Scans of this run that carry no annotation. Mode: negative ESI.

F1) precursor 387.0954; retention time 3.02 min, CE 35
<peaks>
• 103.932 931
• 143.113 1000
• 145.152 879
• 196.920 756
• 204.181 848
• 305.959 875
</peaks>

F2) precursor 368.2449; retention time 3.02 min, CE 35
<peaks>
• 91.046 69
• 107.044 60
• 138.168 54
• 154.972 59
• 156.998 63
• 158.920 60
• 183.050 141
• 199.044 271
• 224.076 548
• 238.092 79
• 251.998 68
• 268.065 122
• 271.241 66
• 296.097 525
• 324.092 1000
</peaks>

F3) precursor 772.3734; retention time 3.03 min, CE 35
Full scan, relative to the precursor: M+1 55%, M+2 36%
<peaks>
• 99.063 149
• 100.933 993
• 104.848 167
• 104.860 238
• 108.069 165
• 109.128 162
• 115.920 515
• 124.883 273
• 158.975 1000
• 200.078 253
• 235.963 252
• 462.285 676
• 577.306 304
• 594.379 870
• 726.478 686
• 740.886 314
</peaks>

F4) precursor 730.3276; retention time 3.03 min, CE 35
<peaks>
• 100.934 719
• 107.054 171
• 107.057 194
• 115.920 392
• 158.975 427
• 363.252 203
• 462.289 940
• 547.741 163
• 552.338 856
• 594.385 552
• 650.891 229
• 684.438 1000
</peaks>

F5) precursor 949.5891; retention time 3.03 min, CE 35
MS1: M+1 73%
<peaks>
• 100.135 198
• 100.933 859
• 115.920 276
• 128.066 260
• 158.974 1000
• 161.010 282
• 169.097 358
• 196.897 338
• 207.167 298
• 298.299 371
• 310.048 384
• 317.201 428
• 318.859 375
• 324.957 338
• 335.136 395
• 345.175 405
• 497.727 418
• 517.137 421
• 525.461 452
• 595.702 427
</peaks>

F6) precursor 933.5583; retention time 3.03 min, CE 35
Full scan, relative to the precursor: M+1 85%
<peaks>
• 100.933 716
• 115.920 508
• 129.048 244
• 158.975 1000
• 171.856 363
• 190.902 367
• 225.818 383
• 253.052 453
• 257.112 411
• 278.298 395
• 282.070 371
• 417.282 460
• 537.201 439
• 919.014 498
</peaks>

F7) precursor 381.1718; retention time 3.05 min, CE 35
<peaks>
• 63.029 338
• 69.972 264
• 86.926 336
• 107.058 449
• 176.899 810
• 244.886 578
• 297.686 317
• 381.173 1000
</peaks>

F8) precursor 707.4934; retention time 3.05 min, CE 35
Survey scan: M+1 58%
<peaks>
• 100.984 98
• 130.839 98
• 161.859 106
• 178.144 112
• 247.091 106
• 297.727 117
• 418.345 132
• 422.340 267
• 436.355 178
• 604.350 120
• 661.493 1000
</peaks>

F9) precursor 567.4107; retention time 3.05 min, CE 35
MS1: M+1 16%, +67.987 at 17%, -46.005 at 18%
<peaks>
• 106.994 46
• 119.974 39
• 146.051 43
• 163.209 49
• 213.053 42
• 214.155 112
• 221.237 45
• 226.186 46
• 263.046 44
• 283.176 129
• 311.169 45
• 368.103 52
• 460.308 46
• 521.405 1000
</peaks>

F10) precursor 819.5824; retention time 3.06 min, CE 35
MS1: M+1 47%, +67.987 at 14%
<peaks>
• 95.107 32
• 95.946 31
• 130.087 54
• 151.087 93
• 176.864 56
• 193.842 60
• 216.029 56
• 485.574 70
• 548.441 293
• 569.281 79
• 578.453 81
• 581.447 67
• 769.939 71
• 773.576 1000
• 812.162 70
</peaks>

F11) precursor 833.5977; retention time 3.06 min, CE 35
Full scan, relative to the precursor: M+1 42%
<peaks>
• 89.004 38
• 103.919 57
• 138.931 60
• 151.087 87
• 186.955 75
• 456.316 80
• 464.110 88
• 530.079 81
• 530.431 135
• 548.441 313
• 578.452 203
• 725.447 91
• 787.592 1000
</peaks>

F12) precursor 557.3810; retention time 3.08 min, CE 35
<peaks>
• 72.105 120
• 88.070 119
• 105.073 123
• 107.076 127
• 116.050 122
• 148.956 308
• 214.154 133
• 283.175 145
• 284.930 164
• 363.932 137
• 414.292 134
• 467.340 460
• 471.852 131
• 489.390 188
• 511.330 235
• 521.405 1000
• 557.380 301
</peaks>

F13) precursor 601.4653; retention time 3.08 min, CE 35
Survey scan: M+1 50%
<peaks>
• 107.048 43
• 108.928 42
• 269.247 162
• 336.882 42
• 424.847 42
• 601.466 1000
</peaks>

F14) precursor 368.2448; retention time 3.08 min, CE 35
<peaks>
• 83.081 88
• 86.864 93
• 107.025 85
• 118.920 72
• 136.902 102
• 156.998 89
• 181.034 122
• 183.049 141
• 199.044 269
• 224.076 632
• 226.018 87
• 266.014 126
• 268.066 152
• 296.097 534
• 324.092 1000
</peaks>

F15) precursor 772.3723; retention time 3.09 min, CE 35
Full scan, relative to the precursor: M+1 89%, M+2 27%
<peaks>
• 100.933 1000
• 104.879 144
• 107.046 194
• 115.920 263
• 158.974 936
• 240.864 248
• 245.100 347
• 277.163 242
• 354.056 268
• 418.984 273
• 462.284 717
• 465.069 291
• 508.278 732
• 594.381 824
• 598.169 270
• 726.476 518
</peaks>

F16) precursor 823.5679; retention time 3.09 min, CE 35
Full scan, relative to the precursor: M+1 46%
<peaks>
• 100.911 75
• 130.086 116
• 215.062 117
• 224.807 117
• 282.029 133
• 369.991 185
• 372.415 138
• 386.105 151
• 496.723 135
• 500.130 152
• 548.441 541
• 561.749 140
• 622.633 159
• 736.266 221
• 787.593 1000
• 823.567 590
</peaks>

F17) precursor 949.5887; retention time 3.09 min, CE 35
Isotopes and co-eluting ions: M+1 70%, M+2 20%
<peaks>
• 99.925 251
• 100.933 879
• 106.940 356
• 114.033 221
• 115.920 296
• 134.009 270
• 134.846 309
• 158.975 1000
• 199.187 328
• 286.156 380
• 499.804 374
• 544.499 402
</peaks>

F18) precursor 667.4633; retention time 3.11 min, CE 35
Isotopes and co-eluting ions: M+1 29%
<peaks>
• 108.011 94
• 124.950 97
• 130.087 89
• 144.949 92
• 159.169 97
• 169.901 91
• 190.142 100
• 270.220 87
• 330.687 90
• 344.865 87
• 345.779 103
• 406.342 338
• 424.353 306
• 450.148 119
• 454.361 137
• 532.437 88
• 621.457 1000
</peaks>

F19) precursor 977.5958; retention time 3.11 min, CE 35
<peaks>
• 106.962 116
• 106.967 110
• 113.884 108
• 119.915 144
• 120.125 139
• 160.843 152
• 207.958 163
• 221.112 179
• 232.163 208
• 277.178 231
• 424.973 193
• 655.418 1000
</peaks>

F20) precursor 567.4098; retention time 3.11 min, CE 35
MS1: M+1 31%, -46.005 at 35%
<peaks>
• 106.141 73
• 189.016 75
• 240.282 68
• 248.139 107
• 283.176 218
• 521.405 1000
</peaks>

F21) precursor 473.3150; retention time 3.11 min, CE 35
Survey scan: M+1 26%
<peaks>
• 74.087 42
• 112.913 44
• 113.896 44
• 189.819 44
• 199.023 41
• 242.236 42
• 250.925 53
• 251.922 47
• 354.278 174
• 429.325 60
• 444.267 49
• 473.315 1000
</peaks>

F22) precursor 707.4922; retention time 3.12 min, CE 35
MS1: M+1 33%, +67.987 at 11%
<peaks>
• 91.024 157
• 113.900 161
• 132.898 195
• 143.875 191
• 158.975 176
• 405.777 171
• 418.344 275
• 436.354 314
• 461.804 221
• 661.492 1000
• 674.233 201
• 703.898 183
• 707.490 217
</peaks>

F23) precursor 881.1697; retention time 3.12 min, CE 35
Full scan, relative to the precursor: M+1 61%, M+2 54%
<peaks>
• 95.078 216
• 106.926 329
• 150.931 446
• 214.976 405
• 223.027 1000
• 225.006 473
• 244.120 417
• 254.863 401
• 299.024 475
• 394.443 440
• 399.084 419
• 566.177 488
• 582.358 542
• 655.829 498
• 694.333 514
</peaks>

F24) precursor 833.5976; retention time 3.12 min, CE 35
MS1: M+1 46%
<peaks>
• 98.945 21
• 110.087 23
• 130.087 60
• 138.980 32
• 151.087 158
• 164.061 35
• 168.114 49
• 174.207 30
• 178.088 32
• 180.869 32
• 186.124 58
• 248.854 37
• 312.264 39
• 344.086 37
• 378.336 97
• 447.356 69
• 530.431 77
• 548.441 356
• 578.451 187
• 787.592 1000
• 801.821 40
</peaks>

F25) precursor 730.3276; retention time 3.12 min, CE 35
<peaks>
• 97.042 169
• 100.934 560
• 158.976 585
• 175.952 190
• 253.892 200
• 278.320 200
• 386.110 179
• 454.708 204
• 462.288 1000
• 552.337 536
• 594.386 644
• 684.436 829
</peaks>

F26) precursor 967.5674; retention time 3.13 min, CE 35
<peaks>
• 97.887 439
• 102.140 471
• 344.888 868
• 543.259 874
• 568.905 1000
• 688.500 902
• 913.748 886
</peaks>

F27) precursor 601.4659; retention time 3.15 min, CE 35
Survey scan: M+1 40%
<peaks>
• 101.936 37
• 107.051 36
• 224.195 39
• 241.818 35
• 269.248 73
• 404.965 38
• 464.082 44
• 549.591 37
• 557.357 40
• 601.467 1000
</peaks>

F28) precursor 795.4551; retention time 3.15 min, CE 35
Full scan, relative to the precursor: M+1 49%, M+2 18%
<peaks>
• 91.968 51
• 100.933 574
• 109.141 56
• 115.920 433
• 115.924 69
• 158.974 1000
• 213.889 92
• 225.224 96
• 540.562 99
• 749.568 94
</peaks>

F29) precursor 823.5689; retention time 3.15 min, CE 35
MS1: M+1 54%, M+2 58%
<peaks>
• 97.999 66
• 104.847 79
• 106.960 88
• 151.087 150
• 178.822 108
• 194.023 122
• 209.068 107
• 212.995 99
• 220.144 114
• 333.285 167
• 530.434 156
• 548.441 261
• 765.152 135
• 787.592 1000
• 806.905 159
• 823.569 674
</peaks>

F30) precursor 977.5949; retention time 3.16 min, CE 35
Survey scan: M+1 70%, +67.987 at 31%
<peaks>
• 100.860 114
• 121.070 142
• 142.059 187
• 236.805 190
• 478.397 231
• 561.488 219
• 562.282 232
• 655.419 1000
• 937.527 237
</peaks>

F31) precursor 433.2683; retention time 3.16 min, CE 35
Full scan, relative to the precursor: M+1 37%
<peaks>
• 71.013 575
• 80.907 609
• 95.093 612
• 106.855 651
• 190.002 630
• 196.947 613
• 197.154 1000
</peaks>

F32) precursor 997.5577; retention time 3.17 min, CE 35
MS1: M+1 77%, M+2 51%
<peaks>
• 112.089 76
• 135.908 70
• 146.124 107
• 177.833 122
• 513.143 111
• 643.078 116
• 668.431 120
• 961.579 1000
</peaks>

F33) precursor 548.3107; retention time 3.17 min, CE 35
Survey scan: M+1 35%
<peaks>
• 78.098 815
• 124.043 933
• 174.879 819
• 234.834 917
• 407.346 930
• 442.198 1000
• 455.360 848
</peaks>

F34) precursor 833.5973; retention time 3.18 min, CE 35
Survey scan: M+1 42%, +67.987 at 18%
<peaks>
• 120.835 33
• 130.087 40
• 131.883 38
• 151.087 139
• 161.078 44
• 222.892 56
• 265.256 64
• 287.132 56
• 307.916 52
• 333.678 57
• 425.275 61
• 447.360 62
• 530.433 128
• 548.442 364
• 578.453 122
• 731.512 58
• 787.592 1000
</peaks>

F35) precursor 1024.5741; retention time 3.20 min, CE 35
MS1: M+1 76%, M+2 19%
<peaks>
• 105.969 245
• 107.010 269
• 107.113 241
• 148.020 312
• 163.083 341
• 399.080 423
• 453.379 482
• 524.241 456
• 731.949 477
• 852.980 451
• 961.573 1000
• 963.091 534
</peaks>

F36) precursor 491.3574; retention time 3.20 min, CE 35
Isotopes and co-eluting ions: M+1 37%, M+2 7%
<peaks>
• 70.968 474
• 89.024 625
• 96.959 717
• 100.933 1000
• 107.022 447
</peaks>

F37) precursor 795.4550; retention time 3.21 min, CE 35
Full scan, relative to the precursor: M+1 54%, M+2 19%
<peaks>
• 93.907 62
• 94.106 74
• 100.933 812
• 101.069 91
• 106.949 95
• 115.920 430
• 158.975 1000
• 168.880 111
• 206.089 138
• 312.280 140
• 389.035 139
• 430.458 136
</peaks>

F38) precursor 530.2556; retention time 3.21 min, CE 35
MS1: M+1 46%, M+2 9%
<peaks>
• 84.009 188
• 100.933 1000
• 115.920 550
• 158.975 960
• 235.278 122
• 237.264 113
• 244.219 113
• 274.232 128
• 278.089 131
• 337.233 107
</peaks>

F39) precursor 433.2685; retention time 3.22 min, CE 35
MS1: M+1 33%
<peaks>
• 106.864 1000
• 127.936 832
• 270.745 891
• 280.974 888
</peaks>

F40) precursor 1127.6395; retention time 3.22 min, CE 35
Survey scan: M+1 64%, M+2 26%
<peaks>
• 114.052 32
• 119.963 34
• 130.062 38
• 158.028 39
• 179.780 43
• 187.833 44
• 245.169 44
• 266.231 46
• 557.616 56
• 822.515 102
• 1081.633 1000
</peaks>

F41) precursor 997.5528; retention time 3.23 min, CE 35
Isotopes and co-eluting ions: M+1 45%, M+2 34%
<peaks>
• 106.845 30
• 117.010 23
• 138.055 30
• 161.109 30
• 165.034 30
• 211.778 31
• 218.119 33
• 246.246 38
• 248.276 30
• 293.315 35
• 311.094 33
• 365.159 52
• 384.037 38
• 391.182 41
• 500.348 47
• 629.405 65
• 697.332 65
• 961.576 1000
• 997.558 89
</peaks>

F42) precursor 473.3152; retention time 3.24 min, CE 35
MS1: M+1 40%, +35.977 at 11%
<peaks>
• 233.071 53
• 247.086 44
• 445.320 1000
• 473.315 404
</peaks>

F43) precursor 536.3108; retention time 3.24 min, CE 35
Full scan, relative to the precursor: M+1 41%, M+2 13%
<peaks>
• 98.956 188
• 120.964 152
• 204.834 161
• 217.170 153
• 225.999 229
• 249.989 143
• 358.095 512
• 445.320 1000
• 473.315 805
• 490.192 256
</peaks>

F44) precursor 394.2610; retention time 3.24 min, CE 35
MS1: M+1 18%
<peaks>
• 69.055 101
• 79.868 100
• 105.143 106
• 116.050 1000
• 144.045 156
• 180.110 108
• 186.896 97
• 191.945 250
• 211.980 94
• 232.033 92
• 300.304 104
• 350.284 488
• 379.230 102
</peaks>

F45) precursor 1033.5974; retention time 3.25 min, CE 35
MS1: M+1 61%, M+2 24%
<peaks>
• 173.893 21
• 236.103 31
• 301.129 24
• 365.159 48
• 554.240 86
• 644.103 27
• 655.419 45
• 697.330 51
• 820.500 62
• 883.874 26
• 987.591 1000
• 1005.245 25
</peaks>

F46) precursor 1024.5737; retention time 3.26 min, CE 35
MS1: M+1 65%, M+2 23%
<peaks>
• 113.995 256
• 145.165 300
• 151.897 276
• 212.096 419
• 283.221 387
• 299.139 361
• 324.351 389
• 351.064 366
• 407.931 372
• 417.189 398
• 509.935 422
• 616.270 417
• 783.692 430
• 961.581 538
• 988.596 1000
</peaks>

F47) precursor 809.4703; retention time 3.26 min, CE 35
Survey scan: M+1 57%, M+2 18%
<peaks>
• 94.965 22
• 100.933 635
• 106.952 45
• 115.920 524
• 128.985 33
• 158.974 1000
• 224.070 41
• 306.670 40
• 340.712 48
• 435.800 53
• 512.965 47
• 736.284 54
</peaks>

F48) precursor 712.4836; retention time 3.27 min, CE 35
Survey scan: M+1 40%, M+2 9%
<peaks>
• 226.048 221
• 232.909 264
• 289.884 212
• 415.433 207
• 454.364 199
• 649.493 451
• 707.597 200
• 712.489 1000
</peaks>

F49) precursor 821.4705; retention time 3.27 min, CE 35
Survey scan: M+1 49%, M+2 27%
<peaks>
• 100.933 435
• 115.920 425
• 144.061 108
• 154.948 121
• 158.975 1000
• 165.921 132
• 166.890 124
• 226.879 138
• 341.953 155
• 419.354 160
• 504.420 165
• 611.830 145
• 650.416 164
• 659.303 136
• 775.591 165
</peaks>

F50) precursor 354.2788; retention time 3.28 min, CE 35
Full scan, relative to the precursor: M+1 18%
<peaks>
• 66.940 48
• 67.937 63
• 71.070 61
• 71.891 60
• 87.923 52
• 157.053 79
• 249.983 88
• 296.014 53
• 309.852 62
• 354.279 1000
</peaks>

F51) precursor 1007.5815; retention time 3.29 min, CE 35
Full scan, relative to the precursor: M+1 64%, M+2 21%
<peaks>
• 106.983 82
• 106.987 92
• 116.006 73
• 137.118 112
• 167.101 104
• 222.203 148
• 363.787 140
• 497.128 130
• 533.422 181
• 539.438 138
• 677.248 140
• 963.584 1000
</peaks>

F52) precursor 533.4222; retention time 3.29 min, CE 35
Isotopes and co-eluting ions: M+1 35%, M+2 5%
<peaks>
• 96.959 68
• 148.040 7
• 533.422 1000
</peaks>

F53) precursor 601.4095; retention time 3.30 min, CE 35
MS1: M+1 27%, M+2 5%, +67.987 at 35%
<peaks>
• 96.959 39
• 533.422 1000
• 601.410 59
</peaks>

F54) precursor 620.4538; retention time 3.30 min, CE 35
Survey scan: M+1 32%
<peaks>
• 93.971 34
• 120.161 27
• 130.028 29
• 149.193 32
• 350.235 111
• 401.875 33
• 620.455 1000
</peaks>

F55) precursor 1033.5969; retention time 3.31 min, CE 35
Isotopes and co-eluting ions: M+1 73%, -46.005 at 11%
<peaks>
• 130.061 34
• 148.033 22
• 236.104 28
• 254.839 27
• 257.312 27
• 287.176 28
• 308.237 28
• 365.160 58
• 425.183 35
• 526.365 49
• 554.237 54
• 655.421 58
• 697.331 51
• 820.498 28
• 856.899 34
• 858.536 41
• 870.691 29
• 908.270 32
• 987.592 1000
• 1017.177 31
</peaks>

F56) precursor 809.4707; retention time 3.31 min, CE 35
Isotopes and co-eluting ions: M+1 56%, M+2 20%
<peaks>
• 100.933 762
• 107.009 30
• 115.131 27
• 115.920 638
• 116.928 34
• 139.871 28
• 140.982 27
• 158.974 1000
• 203.125 30
• 342.416 33
• 370.935 35
• 434.520 38
• 453.055 57
• 456.794 41
• 535.112 38
</peaks>

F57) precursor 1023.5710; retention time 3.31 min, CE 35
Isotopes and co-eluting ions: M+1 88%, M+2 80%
<peaks>
• 106.945 134
• 106.949 122
• 125.124 110
• 134.950 93
• 165.143 132
• 213.151 124
• 335.907 142
• 456.403 143
• 458.854 136
• 728.168 162
• 750.123 174
• 896.263 178
• 988.596 1000
</peaks>

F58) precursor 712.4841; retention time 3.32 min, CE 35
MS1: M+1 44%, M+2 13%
<peaks>
• 171.862 147
• 241.119 129
• 365.017 121
• 383.438 142
• 412.912 120
• 433.362 237
• 450.369 167
• 451.373 208
• 649.492 257
• 655.519 132
• 663.640 167
• 676.512 954
• 712.490 1000
</peaks>

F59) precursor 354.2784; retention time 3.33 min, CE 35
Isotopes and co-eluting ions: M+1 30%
<peaks>
• 75.087 15
• 107.018 13
• 157.052 109
• 252.000 14
• 354.279 1000
</peaks>

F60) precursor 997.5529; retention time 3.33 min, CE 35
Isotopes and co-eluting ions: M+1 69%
<peaks>
• 116.026 114
• 164.103 181
• 168.075 209
• 189.920 187
• 317.736 175
• 361.679 198
• 427.738 173
• 856.614 213
• 961.580 1000
</peaks>

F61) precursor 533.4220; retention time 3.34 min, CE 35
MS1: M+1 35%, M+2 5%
<peaks>
• 96.959 73
• 173.402 12
• 533.422 1000
</peaks>

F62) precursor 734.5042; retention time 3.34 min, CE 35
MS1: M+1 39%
<peaks>
• 95.944 83
• 104.869 90
• 106.991 92
• 109.983 91
• 146.155 133
• 157.206 125
• 160.857 116
• 168.113 132
• 205.965 133
• 256.942 136
• 363.659 150
• 406.342 267
• 424.350 271
• 530.209 159
• 554.401 150
• 649.488 1000
</peaks>

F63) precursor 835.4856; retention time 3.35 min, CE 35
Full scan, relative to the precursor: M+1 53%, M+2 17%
<peaks>
• 100.933 673
• 112.865 77
• 115.920 400
• 116.928 98
• 120.128 97
• 127.147 89
• 152.935 130
• 158.974 1000
• 202.933 109
• 224.115 116
• 275.956 121
• 404.706 140
• 431.651 120
• 789.606 445
</peaks>

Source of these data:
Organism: Homo sapiens
Instrument: Obitrap ID-X Tribrid
Sample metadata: time: 834 days post-mortem; material: tibial bone; method: HILIC, negative ESI, metabolomics; decomposition stage: Skeletonised; clinical group: deceased body donor
Title: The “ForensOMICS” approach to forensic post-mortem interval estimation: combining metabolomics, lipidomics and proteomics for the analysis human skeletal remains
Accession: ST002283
